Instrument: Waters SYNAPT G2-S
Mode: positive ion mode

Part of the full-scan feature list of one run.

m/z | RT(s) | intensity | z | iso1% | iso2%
187.126 | 114 | 1.8e2 | - | - | -
270.900 | 114 | 1.6e2 | - | - | -
177.126 | 114 | 1.5e2 | - | - | -
137.965 | 115 | 1.9e2 | - | - | -
166.071 | 115 | 1.8e2 | - | - | -
331.824 | 115 | 1.3e2 | - | - | -
179.989 | 115 | 1.2e2 | - | - | -
119.034 | 115 | 1.1e2 | - | - | -
307.079 | 115 | 2.3e2 | - | - | -
270.103 | 115 | 6.5e1 | - | - | -
234.908 | 116 | 1.7e2 | - | - | -
355.067 | 117 | 1.5e2 | - | - | -
298.565 | 117 | 1.2e2 | - | - | -
151.904 | 117 | 9.9e1 | - | - | -
613.151 | 117 | 6.9e1 | - | - | -
247.891 | 117 | 2.1e2 | - | - | -
191.931 | 117 | 1.5e2 | - | - | -
270.882 | 117 | 1.0e2 | - | - | -
72.937 | 118 | 6.5e2 | - | - | -
307.082 | 118 | 2.8e2 | 2 | 50 | -
230.889 | 118 | 2.2e2 | - | - | -
293.851 | 118 | 1.1e2 | - | - | -
327.849 | 118 | 1.1e2 | - | - | -
181.986 | 118 | 1.0e2 | - | - | -
191.935 | 119 | 4.1e2 | - | - | -
250.896 | 119 | 1.7e2 | - | - | -
140.963 | 119 | 1.6e2 | - | - | -
247.883 | 119 | 1.5e2 | - | - | -
202.894 | 119 | 8.8e1 | - | - | -
241.882 | 119 | 4.0e2 | - | - | -
178.122 | 119 | 1.6e2 | - | - | -
376.810 | 119 | 6.9e1 | - | - | -
195.930 | 120 | 3.0e2 | - | - | -
275.883 | 120 | 3.0e2 | - | - | -
236.846 | 120 | 1.3e2 | - | - | -
234.859 | 120 | 1.3e2 | - | - | -
149.906 | 120 | 3.5e2 | - | - | -
176.928 | 120 | 2.2e2 | - | - | -
234.897 | 120 | 2.0e2 | - | - | -
275.566 | 120 | 1.7e2 | - | - | -
101.964 | 121 | 1.0e2 | - | - | -
172.975 | 121 | 8.8e1 | - | - | -
157.958 | 121 | 7.4e1 | - | - | -
99.968 | 121 | 2.4e2 | - | - | -
426.989 | 121 | 1.5e2 | - | - | -
102.013 | 121 | 1.5e2 | - | - | -
194.116 | 122 | 4.1e2 | - | - | -
348.068 | 122 | 3.1e2 | - | - | -
209.980 | 122 | 1.6e2 | - | - | -
194.933 | 122 | 1.5e2 | - | - | -
137.986 | 122 | 3.2e2 | - | - | -
173.928 | 122 | 1.5e2 | - | - | -
143.960 | 122 | 9.2e1 | - | - | -
270.915 | 122 | 8.5e1 | - | - | -
201.885 | 123 | 4.8e2 | - | - | -
307.078 | 123 | 2.6e2 | - | - | -
296.904 | 123 | 2.5e2 | - | - | -
213.884 | 123 | 1.9e2 | - | - | -
236.843 | 123 | 1.7e2 | - | - | -
138.950 | 123 | 2.5e2 | - | - | -
196.910 | 123 | 1.8e2 | - | - | -
98.984 | 123 | 1.5e2 | - | - | -
275.876 | 123 | 1.4e2 | - | - | -
328.875 | 123 | 1.3e2 | - | - | -
373.812 | 123 | 1.2e2 | - | - | -
429.238 | 124 | 2.5e2 | - | - | -
281.843 | 124 | 2.4e2 | - | - | -
71.929 | 124 | 1.6e2 | - | - | -
234.897 | 124 | 1.3e2 | - | - | -
249.869 | 124 | 9.6e1 | - | - | -
197.898 | 125 | 1.9e2 | - | - | -
199.180 | 125 | 1.5e2 | - | - | -
293.854 | 125 | 1.4e2 | - | - | -
219.896 | 125 | 1.2e2 | - | - | -
250.900 | 125 | 1.0e2 | - | - | -
154.941 | 125 | 8.4e1 | - | - | -
270.888 | 125 | 3.0e2 | - | - | -
137.963 | 125 | 2.6e2 | - | - | -
139.987 | 125 | 2.4e2 | - | - | -
118.086 | 125 | 2.0e2 | - | - | -
281.852 | 125 | 1.9e2 | - | - | -
114.962 | 125 | 1.1e2 | - | - | -
130.965 | 125 | 6.6e2 | - | - | -
156.040 | 125 | 4.8e2 | - | - | -
275.880 | 125 | 3.4e2 | - | - | -
99.968 | 125 | 2.5e2 | - | - | -
169.903 | 125 | 2.3e2 | - | - | -
290.856 | 125 | 1.4e2 | - | - | -
247.888 | 126 | 1.8e2 | - | - | -
214.916 | 126 | 1.3e2 | - | - | -
101.964 | 126 | 1.3e2 | - | - | -
97.028 | 126 | 1.1e2 | - | - | -
262.857 | 126 | 2.1e2 | - | - | -
112.052 | 126 | 1.2e2 | - | - | -
178.908 | 126 | 1.0e2 | - | - | -
209.980 | 127 | 1.2e2 | - | - | -
220.873 | 127 | 9.0e1 | - | - | -
193.917 | 127 | 2.6e2 | - | - | -
135.030 | 127 | 1.9e2 | - | - | -
234.904 | 127 | 1.4e2 | - | - | -
173.075 | 127 | 1.4e2 | - | - | -
331.829 | 127 | 1.3e2 | - | - | -
102.011 | 127 | 1.1e2 | - | - | -
234.944 | 127 | 9.8e1 | - | - | -
139.961 | 127 | 9.5e1 | - | - | -
230.888 | 127 | 2.9e2 | - | - | -
250.867 | 127 | 1.4e2 | - | - | -
322.053 | 128 | 3.8e2 | - | - | -
191.930 | 128 | 2.0e2 | - | - | -
296.906 | 128 | 2.0e2 | - | - | -
236.854 | 128 | 1.8e2 | - | - | -
306.077 | 128 | 1.7e2 | - | - | -
357.841 | 128 | 1.5e2 | - | - | -
116.975 | 129 | 2.6e2 | - | - | -
173.930 | 129 | 9.5e1 | - | - | -
124.956 | 129 | 1.3e2 | - | - | -
328.875 | 129 | 1.3e2 | - | - | -
114.970 | 129 | 1.3e2 | - | - | -
177.947 | 130 | 3.8e2 | - | - | -
309.935 | 130 | 1.4e2 | - | - | -
210.928 | 130 | 1.0e2 | - | - | -
359.824 | 131 | 1.6e2 | - | - | -
202.895 | 131 | 7.0e1 | - | - | -
156.961 | 132 | 7.0e2 | - | - | -
220.873 | 132 | 2.6e2 | - | - | -
307.082 | 132 | 2.3e2 | - | - | -
331.823 | 132 | 7.0e1 | - | - | -
223.904 | 132 | 4.0e2 | - | - | -
118.086 | 132 | 3.8e2 | - | - | -
160.074 | 132 | 3.2e2 | - | - | -
161.095 | 132 | 2.4e2 | - | - | -
100.932 | 132 | 2.4e2 | - | - | -
275.875 | 132 | 2.2e2 | - | - | -
98.969 | 132 | 1.6e2 | - | - | -
94.965 | 132 | 1.4e2 | - | - | -
194.953 | 132 | 1.1e2 | - | - | -
331.837 | 132 | 8.7e1 | - | - | -
290.857 | 132 | 8.3e1 | - | - | -
207.985 | 133 | 1.5e2 | - | - | -
219.930 | 133 | 1.2e2 | - | - | -
226.875 | 133 | 9.7e1 | - | - | -
257.890 | 133 | 9.5e1 | - | - | -
141.934 | 133 | 9.3e1 | - | - | -
201.886 | 133 | 4.9e2 | - | - | -
111.967 | 133 | 2.0e2 | - | - | -
258.882 | 133 | 2.0e2 | - | - | -
115.963 | 133 | 1.9e2 | - | - | -
231.890 | 133 | 1.2e2 | - | - | -
208.943 | 134 | 3.8e2 | - | - | -
194.114 | 135 | 4.4e2 | - | - | -
114.966 | 135 | 1.4e2 | - | - | -
179.989 | 135 | 8.5e1 | - | - | -
177.955 | 137 | 2.5e2 | - | - | -
149.023 | 137 | 2.0e2 | - | - | -
192.938 | 137 | 1.8e2 | - | - | -
188.936 | 137 | 1.6e2 | - | - | -
181.985 | 137 | 1.3e2 | - | - | -
262.861 | 137 | 1.1e2 | - | - | -
247.881 | 137 | 1.1e2 | - | - | -
187.125 | 137 | 1.1e2 | - | - | -
194.936 | 137 | 9.1e1 | - | - | -
429.238 | 138 | 2.5e2 | - | - | -
196.911 | 138 | 2.0e2 | - | - | -
250.881 | 138 | 1.9e2 | - | - | -
133.911 | 138 | 1.7e2 | - | - | -
250.899 | 138 | 1.7e2 | - | - | -
245.893 | 138 | 1.3e2 | - | - | -
277.871 | 138 | 1.1e2 | - | - | -
128.971 | 138 | 1.0e2 | - | - | -
156.075 | 138 | 5.1e2 | - | - | -
270.896 | 138 | 1.1e2 | - | - | -
197.900 | 138 | 2.9e2 | - | - | -
201.887 | 138 | 2.8e2 | - | - | -
262.855 | 138 | 2.5e2 | - | - | -
263.865 | 138 | 1.3e2 | - | - | -
288.905 | 138 | 1.2e2 | - | - | -
255.876 | 138 | 1.2e2 | - | - | -
173.928 | 138 | 9.6e1 | - | - | -
158.960 | 139 | 3.4e2 | - | - | -
98.969 | 139 | 1.7e2 | - | - | -
197.925 | 139 | 1.6e2 | - | - | -
382.836 | 139 | 6.7e1 | - | - | -
219.935 | 139 | 1.8e2 | - | - | -
295.834 | 139 | 1.1e2 | - | - | -
141.983 | 139 | 9.1e1 | - | - | -
281.841 | 140 | 2.1e2 | - | - | -
246.859 | 140 | 1.9e2 | - | - | -
138.967 | 140 | 1.7e2 | - | - | -
179.062 | 140 | 1.0e2 | - | - | -
199.179 | 140 | 9.3e1 | - | - | -
250.877 | 140 | 7.5e1 | - | - | -
268.907 | 140 | 4.7e2 | - | - | -
236.853 | 140 | 1.7e2 | - | - | -
101.964 | 140 | 1.3e2 | - | - | -
281.098 | 140 | 1.3e2 | - | - | -
185.891 | 140 | 1.3e2 | - | - | -
258.887 | 141 | 2.3e2 | - | - | -
118.920 | 141 | 2.2e2 | - | - | -
133.927 | 141 | 1.5e2 | - | - | -
191.916 | 141 | 1.4e2 | - | - | -
194.952 | 141 | 1.3e2 | - | - | -
328.877 | 141 | 1.7e2 | - | - | -
234.905 | 141 | 1.4e2 | - | - | -
301.074 | 142 | 2.9e2 | - | - | -
192.930 | 142 | 1.4e2 | - | - | -
138.950 | 142 | 1.4e2 | - | - | -
301.883 | 142 | 6.8e1 | - | - | -
280.869 | 142 | 6.4e1 | - | - | -
156.076 | 143 | 3.2e2 | - | - | -
138.963 | 143 | 2.8e2 | - | - | -
290.858 | 143 | 1.2e2 | - | - | -
197.923 | 143 | 1.0e2 | - | - | -
149.905 | 143 | 2.4e2 | - | - | -
219.895 | 143 | 1.7e2 | - | - | -
152.054 | 143 | 6.2e1 | - | - | -
275.888 | 144 | 2.6e2 | - | - | -
295.836 | 144 | 1.1e2 | - | - | -
174.127 | 144 | 6.2e1 | - | - | -
201.883 | 144 | 3.6e2 | - | - | -
145.929 | 144 | 2.6e2 | - | - | -
293.842 | 144 | 1.5e2 | - | - | -
141.934 | 144 | 1.4e2 | - | - | -
142.961 | 144 | 1.2e2 | - | - | -
257.853 | 144 | 1.1e2 | - | - | -
178.908 | 144 | 1.1e2 | - | - | -
271.906 | 145 | 1.2e2 | - | - | -
216.886 | 145 | 1.0e2 | - | - | -
113.940 | 145 | 8.1e1 | - | - | -
138.971 | 145 | 1.8e2 | - | - | -
247.881 | 145 | 1.6e2 | - | - | -
110.008 | 145 | 1.5e2 | - | - | -
275.879 | 145 | 1.6e2 | - | - | -
236.841 | 145 | 1.1e2 | - | - | -
133.927 | 145 | 9.0e1 | - | - | -
301.070 | 146 | 2.0e2 | - | - | -
246.863 | 146 | 1.7e2 | - | - | -
130.049 | 146 | 7.0e1 | - | - | -
151.074 | 147 | 3.8e2 | - | - | -
116.975 | 147 | 2.6e2 | - | - | -
98.971 | 147 | 1.5e2 | - | - | -
209.933 | 147 | 9.7e1 | - | - | -
156.962 | 147 | 3.7e2 | - | - | -
307.857 | 147 | 2.6e2 | - | - | -
115.963 | 147 | 1.7e2 | - | - | -
114.971 | 147 | 1.7e2 | - | - | -
102.013 | 147 | 1.6e2 | - | - | -
97.028 | 147 | 1.5e2 | - | - | -
143.958 | 147 | 1.4e2 | - | - | -
158.958 | 148 | 3.5e2 | - | - | -
279.864 | 148 | 2.3e2 | - | - | -
170.095 | 148 | 1.2e2 | - | - | -
119.049 | 148 | 8.4e1 | - | - | -
290.854 | 148 | 7.5e1 | - | - | -
213.887 | 148 | 3.3e2 | - | - | -
230.889 | 148 | 2.4e2 | - | - | -
172.861 | 148 | 1.2e2 | - | - | -
112.051 | 148 | 1.0e2 | - | - | -
208.943 | 149 | 3.7e2 | - | - | -
171.148 | 149 | 2.8e2 | - | - | -
258.884 | 149 | 1.9e2 | - | - | -
210.931 | 149 | 1.4e2 | - | - | -
178.122 | 149 | 3.4e2 | - | - | -
281.848 | 149 | 1.4e2 | - | - | -
138.972 | 149 | 1.1e2 | - | - | -
266.877 | 149 | 8.4e1 | - | - | -
140.959 | 150 | 1.5e2 | - | - | -
157.897 | 150 | 1.2e2 | - | - | -
138.963 | 150 | 3.0e2 | - | - | -
149.023 | 150 | 2.2e2 | - | - | -
275.875 | 150 | 2.2e2 | - | - | -
185.890 | 150 | 1.9e2 | - | - | -
114.966 | 150 | 1.6e2 | - | - | -
202.895 | 150 | 1.5e2 | - | - | -
322.870 | 150 | 1.4e2 | - | - | -
96.971 | 150 | 6.7e1 | - | - | -
156.041 | 151 | 5.3e2 | - | - | -
191.917 | 151 | 1.2e2 | - | - | -
94.965 | 151 | 7.4e1 | - | - | -
117.934 | 151 | 4.4e2 | - | - | -
201.886 | 151 | 3.6e2 | - | - | -
303.881 | 151 | 1.3e2 | - | - | -
156.889 | 151 | 1.2e2 | - | - | -
235.050 | 151 | 8.1e1 | - | - | -
158.960 | 151 | 3.2e2 | - | - | -
262.855 | 151 | 2.5e2 | - | - | -
331.825 | 151 | 2.0e2 | - | - | -
214.916 | 151 | 2.0e2 | - | - | -
138.951 | 151 | 1.4e2 | - | - | -
196.914 | 151 | 1.2e2 | - | - | -
236.846 | 151 | 1.1e2 | - | - | -
118.086 | 152 | 2.8e2 | - | - | -
168.954 | 152 | 2.1e2 | - | - | -
102.012 | 152 | 1.6e2 | - | - | -
246.862 | 153 | 1.7e2 | - | - | -
272.877 | 153 | 1.4e2 | - | - | -
84.959 | 153 | 5.1e2 | - | - | -
286.920 | 153 | 8.2e1 | - | - | -
194.952 | 153 | 7.3e1 | - | - | -
114.971 | 154 | 1.6e2 | - | - | -
277.872 | 154 | 1.4e2 | - | - | -
255.875 | 154 | 1.2e2 | - | - | -
117.959 | 154 | 1.0e2 | - | - | -
293.852 | 154 | 8.2e1 | - | - | -
98.969 | 154 | 8.1e1 | - | - | -
152.055 | 154 | 7.1e1 | - | - | -
182.961 | 154 | 2.7e2 | - | - | -
141.982 | 154 | 2.2e2 | - | - | -
290.854 | 154 | 1.7e2 | - | - | -
279.861 | 154 | 1.6e2 | - | - | -
193.906 | 154 | 1.3e2 | - | - | -
149.904 | 154 | 1.2e2 | - | - | -
179.989 | 154 | 1.1e2 | - | - | -
398.766 | 155 | 1.6e2 | - | - | -
134.941 | 155 | 1.1e2 | - | - | -
245.893 | 155 | 1.1e2 | - | - | -
277.864 | 155 | 1.1e2 | - | - | -
141.933 | 155 | 1.0e2 | - | - | -
166.957 | 156 | 2.7e2 | - | - | -
270.893 | 156 | 1.6e2 | - | - | -
281.846 | 156 | 1.5e2 | - | - | -
323.831 | 156 | 1.4e2 | - | - | -
219.899 | 156 | 1.2e2 | - | - | -
236.853 | 156 | 7.7e1 | - | - | -
195.120 | 157 | 1.2e2 | - | - | -
138.962 | 157 | 9.9e1 | - | - | -
337.290 | 158 | 2.2e2 | - | - | -
187.125 | 158 | 1.8e2 | - | - | -
181.985 | 158 | 1.7e2 | - | - | -
153.911 | 158 | 1.7e2 | - | - | -
141.132 | 158 | 1.7e2 | - | - | -
111.968 | 158 | 1.4e2 | - | - | -
290.858 | 158 | 1.4e2 | - | - | -
295.833 | 158 | 1.1e2 | - | - | -
177.898 | 158 | 8.3e1 | - | - | -
184.884 | 158 | 4.9e2 | - | - | -
149.906 | 158 | 4.1e2 | - | - | -
98.983 | 158 | 1.4e2 | - | - | -
209.981 | 158 | 1.2e2 | - | - | -
130.064 | 158 | 1.2e2 | - | - | -
197.898 | 159 | 3.4e2 | - | - | -
188.937 | 159 | 1.8e2 | - | - | -
207.983 | 159 | 1.3e2 | - | - | -
186.953 | 159 | 1.0e2 | - | - | -
275.885 | 160 | 4.6e2 | - | - | -
258.887 | 160 | 2.1e2 | - | - | -
93.974 | 160 | 1.3e2 | - | - | -
223.906 | 160 | 4.0e2 | - | - | -
234.857 | 160 | 2.0e2 | - | - | -
197.909 | 160 | 1.7e2 | - | - | -
177.956 | 160 | 1.4e2 | - | - | -
338.298 | 160 | 8.4e1 | - | - | -
95.973 | 161 | 1.5e2 | - | - | -
87.944 | 161 | 1.1e2 | - | - | -
192.937 | 161 | 9.2e1 | - | - | -
194.116 | 161 | 6.3e2 | - | - | -
201.886 | 161 | 5.0e2 | - | - | -
427.117 | 161 | 3.4e2 | - | - | -
102.013 | 161 | 1.4e2 | - | - | -
236.845 | 161 | 1.4e2 | - | - | -
189.863 | 161 | 8.3e1 | - | - | -
169.905 | 162 | 3.6e2 | - | - | -
197.900 | 162 | 2.4e2 | - | - | -
131.929 | 162 | 1.7e2 | - | - | -
293.846 | 162 | 1.5e2 | - | - | -
345.321 | 162 | 1.5e2 | - | - | -
287.108 | 162 | 1.4e2 | - | - | -
133.911 | 162 | 1.4e2 | - | - | -
139.963 | 162 | 1.3e2 | - | - | -
279.863 | 162 | 2.7e2 | - | - | -
367.820 | 162 | 7.3e1 | - | - | -
117.934 | 163 | 4.7e2 | - | - | -
303.882 | 163 | 1.7e2 | - | - | -
165.982 | 163 | 7.0e1 | - | - | -
173.929 | 165 | 1.5e2 | - | - | -
183.931 | 165 | 1.4e2 | - | - | -
312.838 | 165 | 1.2e2 | - | - | -
247.891 | 165 | 2.7e2 | - | - | -
307.081 | 165 | 1.8e2 | - | - | -
156.889 | 165 | 1.4e2 | - | - | -
100.956 | 166 | 2.8e2 | - | - | -
156.076 | 166 | 2.7e2 | - | - | -
250.898 | 166 | 2.3e2 | - | - | -
275.875 | 166 | 2.0e2 | - | - | -
140.962 | 166 | 1.0e2 | - | - | -
191.940 | 167 | 5.0e2 | - | - | -
141.934 | 167 | 8.9e1 | - | - | -
130.049 | 167 | 8.4e1 | - | - | -
234.111 | 167 | 7.3e2 | - | - | -
89.106 | 167 | 5.5e2 | - | - | -
135.043 | 167 | 3.1e2 | - | - | -
217.858 | 167 | 2.4e2 | - | - | -
290.852 | 167 | 1.4e2 | - | - | -
236.842 | 167 | 1.0e2 | - | - | -
180.086 | 168 | 7.0e2 | - | - | -
139.987 | 168 | 3.7e2 | - | - | -
103.054 | 168 | 2.8e2 | - | - | -
166.084 | 168 | 2.7e2 | - | - | -
201.955 | 168 | 2.6e2 | - | - | -
72.081 | 168 | 2.0e2 | - | - | -
166.958 | 168 | 1.8e2 | - | - | -
